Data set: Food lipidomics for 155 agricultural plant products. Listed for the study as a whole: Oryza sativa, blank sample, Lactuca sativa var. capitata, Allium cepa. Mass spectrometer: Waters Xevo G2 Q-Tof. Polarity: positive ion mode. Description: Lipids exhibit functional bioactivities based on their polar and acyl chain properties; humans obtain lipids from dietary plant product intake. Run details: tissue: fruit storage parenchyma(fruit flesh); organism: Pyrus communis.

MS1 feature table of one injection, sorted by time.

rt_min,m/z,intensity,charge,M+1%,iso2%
8.46,836.758,3.1e2,-,-,-
8.46,167.039,2.8e2,-,-,-
8.46,279.166,2.5e2,-,-,-
8.46,338.341,3.5e2,-,-,-
8.46,427.392,2.3e2,-,-,-
8.46,852.781,5.2e2,-,-,-
8.46,925.806,4.3e2,-,-,-
8.46,912.808,3.7e2,-,-,-
8.46,838.775,3.6e2,-,-,-
8.46,892.769,3.2e2,-,-,-
8.47,922.795,3.2e2,-,-,-
8.48,964.851,7.6e2,-,-,-
8.48,1143.368,5.8e2,-,-,-
8.48,823.782,4.4e2,-,-,-
8.48,869.681,3.5e2,-,-,-
8.48,872.759,2.7e2,-,-,-
8.48,693.449,2.6e2,-,-,-
8.48,758.577,6.4e2,-,-,-
8.48,904.794,3.9e2,-,-,-
8.48,207.155,3.3e2,-,-,-
8.48,862.773,2.7e2,-,-,-
8.49,892.837,5.4e2,-,-,-
8.49,913.803,4.0e2,-,-,-
8.49,129.103,3.3e2,-,-,-
8.49,862.757,2.9e2,-,-,-
8.49,862.794,2.6e2,-,-,-
8.49,147.932,7.9e2,-,-,-
8.49,190.956,6.9e2,-,-,-
8.49,892.804,4.8e2,1,50,-
8.49,919.815,4.0e2,-,-,-
8.49,1145.374,3.0e2,1,58,-
8.50,188.958,7.3e2,-,-,-
8.50,190.961,6.2e2,-,-,-
8.50,128.105,4.6e2,-,-,-
8.50,862.808,4.4e2,-,-,-
8.50,155.116,4.3e2,-,-,-
8.50,852.792,3.9e2,-,-,-
8.50,855.721,2.6e2,-,-,-
8.50,927.843,2.5e2,-,-,-
8.50,873.778,2.4e2,-,-,-
8.50,279.159,2.5e2,-,-,-
8.51,979.853,5.3e2,-,-,-
8.51,898.792,4.4e2,-,-,-
8.52,1005.908,5.3e2,1,45,-
8.52,139.123,3.5e2,-,-,-
8.52,114.092,3.4e2,-,-,-
8.52,1142.380,3.2e2,1,104,-
8.52,171.135,2.5e2,-,-,-
8.53,946.801,3.7e2,-,-,-
8.54,931.815,6.0e2,-,-,-
8.54,183.152,4.3e2,-,-,-
8.54,962.842,4.2e2,1,54,-
8.54,954.872,3.0e2,-,-,-
8.54,932.836,2.9e2,-,-,-
8.54,939.809,2.4e2,-,-,-
8.55,875.019,2.8e2,-,-,-
8.56,919.851,2.6e2,-,-,-
8.57,167.032,3.9e2,-,-,-
8.57,934.852,2.9e2,-,-,-
8.59,929.804,7.1e2,-,-,-
8.59,921.716,6.5e2,-,-,-
8.59,976.854,3.2e2,-,-,-
8.59,1032.906,3.0e2,-,-,-
8.60,907.786,7.2e2,-,-,-
8.60,957.826,6.0e2,-,-,-
8.60,984.882,4.7e2,-,-,-
8.60,207.150,4.2e2,-,-,-
8.60,158.155,2.6e2,-,-,-
8.61,169.136,7.8e2,-,-,-
8.61,836.766,5.9e2,-,-,-
8.61,690.515,3.3e2,-,-,-
8.61,1031.863,3.0e2,-,-,-
8.61,989.854,3.0e2,-,-,-
8.63,147.934,6.7e2,-,-,-
8.63,972.834,6.3e2,-,-,-
8.63,188.961,4.1e2,-,-,-
8.63,889.792,3.0e2,-,-,-
8.63,808.732,3.0e2,-,-,-
8.64,974.841,6.5e2,-,-,-
8.65,900.654,7.8e2,-,-,-
8.65,837.773,4.8e2,-,-,-
8.65,850.799,2.9e2,-,-,-
8.66,775.728,6.4e2,-,-,-
8.66,1031.914,4.6e2,-,-,-
8.66,862.805,4.1e2,-,-,-
8.66,981.841,2.9e2,-,-,-
8.67,128.101,3.6e2,-,-,-
8.67,151.122,7.5e2,-,-,-
8.67,167.037,5.4e2,-,-,-
8.67,848.747,3.7e2,-,-,-
8.67,865.768,3.3e2,-,-,-
8.68,710.465,3.2e2,-,-,-
8.68,151.125,3.2e2,-,-,-
8.69,714.521,3.6e2,-,-,-
8.69,956.842,3.3e2,-,-,-
8.69,838.786,3.2e2,-,-,-
8.70,147.929,8.1e2,-,-,-
8.70,279.156,3.6e2,-,-,-
8.70,849.780,3.0e2,-,-,-
8.70,153.135,2.8e2,-,-,-
8.70,822.753,2.7e2,-,-,-
8.71,930.838,7.3e2,-,-,-
8.71,931.784,2.8e2,-,-,-
8.71,841.779,2.6e2,-,-,-
8.72,864.778,4.8e2,-,-,-
8.72,1042.907,3.1e2,-,-,-
8.72,955.860,3.0e2,-,-,-
8.73,862.787,7.3e2,-,-,-
8.73,167.033,4.4e2,-,-,-
8.73,301.216,3.5e2,-,-,-
8.73,427.384,3.6e2,-,-,-
8.73,158.151,3.0e2,-,-,-
8.73,338.339,2.8e2,-,-,-
8.73,688.482,4.2e2,-,-,-
8.73,183.148,4.1e2,-,-,-
8.73,932.769,2.8e2,-,-,-
8.73,929.857,2.5e2,-,-,-
8.73,155.118,2.4e2,-,-,-
8.74,139.123,4.8e2,-,-,-
8.74,841.763,4.5e2,-,-,-
8.74,842.781,4.3e2,1,45,-
8.74,693.450,3.2e2,-,-,-
8.75,889.822,6.0e2,-,-,-
8.75,929.808,4.5e2,-,-,-
8.75,450.364,2.7e2,-,-,-
8.75,712.473,2.7e2,-,-,-
8.76,279.158,3.8e2,-,-,-
8.76,878.793,3.4e2,-,-,-
8.76,903.820,2.9e2,-,-,-
8.76,371.320,2.6e2,-,-,-
8.76,129.103,3.7e2,-,-,-
8.76,940.839,2.8e2,-,-,-
8.76,904.812,2.5e2,-,-,-
8.77,926.792,7.0e2,-,-,-
8.77,171.151,6.2e2,-,-,-
8.77,890.825,4.4e2,-,-,-
8.77,149.022,8.4e2,-,-,-
8.77,866.819,6.2e2,-,-,-
8.77,158.151,5.5e2,-,-,-
8.77,826.758,5.0e2,-,-,-
8.77,111.091,2.7e2,-,-,-
8.78,889.804,7.1e2,-,-,-
8.78,183.151,5.0e2,-,-,-
8.78,829.712,3.2e2,-,-,-
8.78,125.106,4.3e2,-,-,-
8.78,279.154,4.3e2,-,-,-
8.78,155.118,3.1e2,-,-,-
8.78,167.036,2.7e2,-,-,-
8.78,930.867,2.6e2,-,-,-
8.79,865.796,7.4e2,-,-,-
8.79,852.771,6.4e2,-,-,-
8.79,851.811,4.5e2,-,-,-
8.79,838.783,4.3e2,-,-,-
8.79,874.789,2.9e2,-,-,-
8.79,190.956,6.1e2,-,-,-
8.79,149.026,5.7e2,-,-,-
8.79,427.373,3.7e2,-,-,-
8.79,892.814,3.3e2,-,-,-
8.80,279.163,4.5e2,-,-,-
8.80,810.747,4.5e2,-,-,-
8.80,427.380,3.8e2,-,-,-
8.80,837.773,2.9e2,-,-,-
8.80,826.780,2.9e2,-,-,-
8.80,825.762,7.4e2,-,-,-
8.80,930.834,4.5e2,-,-,-
8.80,931.854,2.8e2,-,-,-
8.81,111.092,4.8e2,-,-,-
8.81,714.518,2.8e2,-,-,-
8.81,327.079,2.4e2,-,-,-
8.82,688.495,4.7e2,-,-,-
8.82,901.819,3.5e2,-,-,-
8.82,855.741,4.6e2,-,-,-
8.82,219.175,3.7e2,-,-,-
8.82,125.106,3.5e2,-,-,-
8.82,183.147,3.5e2,-,-,-
8.83,710.469,6.4e2,-,-,-
8.83,142.126,3.5e2,-,-,-
8.83,891.831,6.6e2,-,-,-
8.83,710.484,3.6e2,-,-,-
8.83,874.791,2.5e2,-,-,-
8.84,139.123,4.3e2,-,-,-
8.84,151.124,5.5e2,-,-,-
8.84,338.339,4.6e2,-,-,-
8.84,855.709,3.5e2,-,-,-
8.84,864.796,2.5e2,-,-,-
8.85,167.034,3.6e2,-,-,-
8.85,856.753,2.7e2,-,-,-
8.86,279.154,6.2e2,-,-,-
8.86,879.799,4.6e2,-,-,-
8.86,573.492,4.0e2,-,-,-
8.86,891.838,5.7e2,-,-,-
8.86,199.176,3.8e2,-,-,-
8.86,158.154,2.6e2,-,-,-
8.87,890.805,4.9e2,-,-,-
8.87,882.778,3.9e2,-,-,-
8.87,207.158,2.9e2,-,-,-
8.87,199.166,2.4e2,-,-,-
8.87,149.024,7.1e2,-,-,-
8.87,865.789,3.9e2,-,-,-
8.87,125.108,3.5e2,-,-,-
